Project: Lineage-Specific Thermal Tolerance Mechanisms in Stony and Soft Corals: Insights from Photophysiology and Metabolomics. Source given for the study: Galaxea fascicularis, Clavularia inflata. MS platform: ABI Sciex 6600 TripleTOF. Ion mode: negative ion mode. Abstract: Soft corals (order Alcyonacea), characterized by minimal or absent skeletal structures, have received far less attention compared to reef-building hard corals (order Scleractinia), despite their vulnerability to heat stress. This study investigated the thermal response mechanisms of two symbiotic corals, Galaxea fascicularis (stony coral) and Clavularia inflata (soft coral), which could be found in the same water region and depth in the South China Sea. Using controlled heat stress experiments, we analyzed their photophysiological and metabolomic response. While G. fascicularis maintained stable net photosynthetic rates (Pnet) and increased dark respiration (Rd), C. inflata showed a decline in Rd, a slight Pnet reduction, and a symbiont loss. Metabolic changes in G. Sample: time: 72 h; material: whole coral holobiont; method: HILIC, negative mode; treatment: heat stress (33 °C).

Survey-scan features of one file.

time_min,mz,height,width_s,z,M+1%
2.71,620.423,3.2e4,4,1,37
2.71,657.135,3.0e4,3,1,56
2.71,146.866,1.8e4,20,-,-
2.71,215.031,1.7e4,32,1,8
2.71,144.869,1.7e4,20,-,-
2.71,198.953,1.5e4,17,-,-
2.71,155.910,1.5e4,15,1,14
2.71,999.500,1.2e4,5,1,46
2.71,650.471,7.9e3,5,-,-
2.71,353.231,7.9e3,8,1,21
2.71,148.863,6.4e3,19,-,-
2.71,182.931,4.7e3,12,-,-
2.71,302.927,3.9e3,16,-,-
2.71,330.917,3.9e3,14,1,32
2.71,276.931,3.6e3,13,-,-
2.71,159.905,3.1e3,14,-,-
2.71,341.065,3.0e3,7,-,-
2.71,380.903,2.8e3,13,-,-
2.71,256.765,2.3e3,6,-,-
2.71,609.225,2.3e3,17,-,-
2.71,371.035,2.3e3,7,-,-
2.71,184.930,2.0e3,6,-,-
2.71,175.086,1.9e3,3,-,-
2.71,447.151,1.8e3,7,-,-
2.71,142.998,1.7e3,16,-,-
2.72,1009.522,2.6e4,7,1,55
2.72,830.585,1.8e4,5,1,54
2.72,258.920,1.4e4,17,1,21
2.72,577.240,8.5e3,4,-,-
2.72,339.180,7.1e3,15,1,18
2.72,1007.506,6.9e3,10,1,58
2.72,700.464,5.6e3,3,1,34
2.72,312.907,5.3e3,17,1,28
2.72,828.567,5.0e3,4,1,44
2.72,257.926,4.2e3,17,-,-
2.72,309.133,2.4e3,3,-,-
2.72,595.248,2.3e3,10,-,-
2.72,1041.509,2.3e3,6,1,65
2.72,910.624,2.3e3,3,-,-
2.72,252.941,1.9e3,13,-,-
